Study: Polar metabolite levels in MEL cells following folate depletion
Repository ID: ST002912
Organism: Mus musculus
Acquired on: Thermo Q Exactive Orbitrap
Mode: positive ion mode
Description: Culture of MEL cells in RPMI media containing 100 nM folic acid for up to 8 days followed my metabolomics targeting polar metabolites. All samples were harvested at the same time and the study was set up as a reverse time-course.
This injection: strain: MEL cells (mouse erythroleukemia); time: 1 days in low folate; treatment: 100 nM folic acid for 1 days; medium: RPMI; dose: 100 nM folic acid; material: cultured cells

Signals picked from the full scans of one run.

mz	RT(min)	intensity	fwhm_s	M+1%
390.203	7.29	6.0e4	5	-
88.076	7.33	7.6e5	87	-
116.105	7.33	6.6e5	11	-
175.071	7.33	6.0e5	14	-
244.094	7.33	5.8e5	14	-
354.202	7.33	3.4e5	23	26
158.045	7.33	3.1e5	11	-
212.212	7.33	2.2e5	77	-
87.092	7.33	2.1e5	161	-
170.096	7.33	2.1e5	149	-
290.134	7.33	2.0e5	11	-
328.161	7.33	1.6e5	7	-
420.319	7.33	1.6e5	413	-
394.352	7.33	1.5e5	7	-
209.077	7.33	1.4e5	51	-
262.091	7.33	1.2e5	17	-
310.176	7.33	1.2e5	14	-
272.138	7.33	9.4e4	7	-
326.017	7.33	9.1e4	7	-
283.132	7.33	8.6e4	5	-
471.104	7.33	7.9e4	7	-
436.960	7.33	7.3e4	7	-
266.090	7.33	7.2e4	7	-
256.227	7.33	6.8e4	9	-
337.160	7.37	7.6e5	24	-
219.019	7.37	5.8e5	23	-
343.259	7.37	3.4e5	18	-
453.404	7.37	3.2e5	10	-
221.017	7.37	2.4e5	25	-
186.196	7.37	1.8e5	71	-
258.072	7.37	1.6e5	16	-
224.113	7.37	1.4e5	14	-
291.639	7.37	1.2e5	7	-
498.280	7.37	1.2e5	7	-
452.394	7.37	1.1e5	7	-
281.135	7.37	1.0e5	10	-
333.172	7.37	1.0e5	7	-
286.117	7.37	9.4e4	7	-
534.378	7.37	9.0e4	7	-
416.049	7.37	8.0e4	7	-
269.211	7.37	7.9e4	7	-
388.254	7.37	7.8e4	14	-
116.064	7.41	7.2e5	14	-
778.513	7.41	3.2e5	18	-
242.158	7.41	3.0e5	23	-
236.070	7.41	2.5e5	18	-
506.347	7.41	2.2e5	14	-
292.114	7.41	1.3e5	9	-
252.144	7.41	1.2e5	7	-
343.187	7.41	1.1e5	7	-
289.247	7.41	1.1e5	7	-
359.254	7.41	1.1e5	9	-
264.106	7.41	1.1e5	9	-
364.341	7.41	1.1e5	7	-
274.153	7.41	1.0e5	7	-
499.206	7.41	8.9e4	7	-
368.166	7.43	1.6e5	11	7
228.086	7.45	7.3e5	14	-
245.113	7.45	3.8e5	16	-
121.087	7.45	2.0e5	18	-
530.275	7.45	1.8e5	9	8
154.026	7.45	1.8e5	16	-
269.081	7.45	1.4e5	7	-
381.153	7.45	1.3e5	7	-
383.150	7.45	1.2e5	7	-
313.175	7.45	1.1e5	7	-
329.243	7.45	1.1e5	9	-
338.164	7.45	1.1e5	7	-
328.233	7.45	9.5e4	9	-
217.118	7.49	5.9e5	23	-
116.080	7.49	5.8e5	18	-
116.057	7.49	4.7e5	21	-
160.034	7.49	4.6e5	18	-
116.052	7.49	3.3e5	7	-
746.604	7.49	2.9e5	27	-
501.389	7.49	2.0e5	19	-
378.132	7.49	2.0e5	7	-
352.061	7.49	1.7e5	9	-
356.122	7.49	1.6e5	7	-
297.079	7.49	1.5e5	7	-
417.039	7.49	1.3e5	7	-
514.314	7.49	1.3e5	16	9
310.176	7.49	1.2e5	7	-
432.237	7.49	1.2e5	14	-
260.052	7.49	1.2e5	7	-
369.213	7.49	1.1e5	7	-
301.116	7.49	1.1e5	7	-
371.325	7.49	9.9e4	7	-
786.163	7.52	8.1e5	14	45
347.156	7.52	2.2e5	10	-
158.093	7.52	2.2e5	18	-
329.098	7.52	1.7e5	18	-
329.005	7.52	1.4e5	15	-
444.331	7.52	1.3e5	7	-
288.203	7.52	1.2e5	19	-
394.352	7.52	1.2e5	15	-
257.124	7.52	1.1e5	7	-
316.284	7.52	1.1e5	7	-
311.148	7.52	1.1e5	7	-
343.174	7.52	1.0e5	7	-
309.148	7.52	1.0e5	7	-
336.310	7.52	1.0e5	7	-
384.144	7.52	1.0e5	11	-
310.139	7.52	9.3e4	7	-
400.269	7.52	9.1e4	7	-
254.074	7.52	8.4e4	7	-
473.103	7.52	8.0e4	7	-
329.147	7.52	7.7e4	5	-
189.123	7.56	7.6e5	16	-
307.113	7.56	4.2e5	39	-
343.233	7.56	3.6e5	14	-
232.093	7.56	3.3e5	14	-
87.092	7.56	2.1e5	48	-
576.409	7.56	1.3e5	9	-
444.308	7.56	1.1e5	60	-
455.170	7.56	1.0e5	14	-
252.144	7.56	8.8e4	7	-
356.279	7.56	7.8e4	9	-
288.253	7.56	7.7e4	11	-
272.138	7.56	7.4e4	18	-
297.169	7.56	7.0e4	7	-
280.162	7.56	6.8e4	11	-
394.223	7.56	6.8e4	7	-
454.408	7.56	6.7e4	7	-
410.186	7.56	6.4e4	7	-
261.120	7.56	6.3e4	7	-
130.159	7.60	7.9e5	83	-
97.991	7.60	3.0e5	71	-
124.087	7.60	2.8e5	69	-
170.096	7.60	2.0e5	74	-
377.112	7.60	1.9e5	17	-
758.568	7.60	1.6e5	21	-
125.071	7.60	1.6e5	71	-
277.199	7.60	1.5e5	13	-
138.055	7.60	1.4e5	37	-
787.602	7.60	1.1e5	28	-
158.118	7.60	1.1e5	7	-
294.122	7.60	9.1e4	7	-
620.435	7.60	8.8e4	51	-
245.222	7.60	8.5e4	58	-
344.227	7.60	8.5e4	21	-
444.141	7.60	8.3e4	21	-
383.217	7.60	8.0e4	7	-
457.111	7.60	7.7e4	11	-
442.100	7.60	7.5e4	7	-
400.243	7.60	7.4e4	7	-
352.321	7.60	7.3e4	67	-
354.124	7.60	7.3e4	7	-
277.150	7.60	6.8e4	9	-
287.196	7.60	6.6e4	7	-
328.015	7.60	6.6e4	7	-
270.048	7.60	6.3e4	7	-
267.195	7.60	6.3e4	7	-
262.143	7.60	6.0e4	7	-
362.172	7.60	5.9e4	7	-
409.269	7.60	5.8e4	11	-
308.044	7.60	5.8e4	7	-
424.363	7.62	7.0e4	11	-
104.071	7.64	7.2e5	18	-
194.118	7.64	4.4e5	241	-
154.044	7.64	4.1e5	220	-
119.049	7.64	4.0e5	18	-
143.154	7.64	2.5e5	67	-
415.042	7.64	2.0e5	57	33
156.150	7.64	1.9e5	60	-
358.980	7.64	1.8e5	55	-
250.051	7.64	1.7e5	16	-
143.082	7.64	1.5e5	16	-
131.118	7.64	1.4e5	71	-
144.138	7.64	1.4e5	42	-
428.275	7.64	1.3e5	65	-
468.389	7.64	1.2e5	7	-
385.219	7.64	1.1e5	17	-
332.279	7.64	1.0e5	10	-
330.263	7.64	1.0e5	62	-
96.081	7.64	9.7e4	60	-
166.097	7.64	9.0e4	39	-
399.346	7.64	8.1e4	11	-
437.345	7.64	8.1e4	25	-
384.187	7.64	8.0e4	7	-
158.137	7.64	7.8e4	28	-
371.128	7.64	7.8e4	14	-
354.336	7.64	5.6e4	9	-
261.054	7.64	5.6e4	11	-
147.044	7.68	5.3e5	14	-
229.154	7.68	3.6e5	16	-
422.159	7.68	3.3e5	30	-
130.068	7.68	3.1e5	11	-
186.076	7.68	2.9e5	41	-
263.076	7.68	2.3e5	24	17
156.074	7.68	2.1e5	11	-
127.076	7.68	2.1e5	11	-
226.045	7.68	1.7e5	11	-
173.081	7.68	1.7e5	11	-
204.063	7.68	1.5e5	14	-
183.078	7.68	1.1e5	11	-
142.096	7.68	1.0e5	9	-
228.232	7.68	9.3e4	48	-
333.169	7.68	8.5e4	16	-
371.326	7.68	6.9e4	39	-
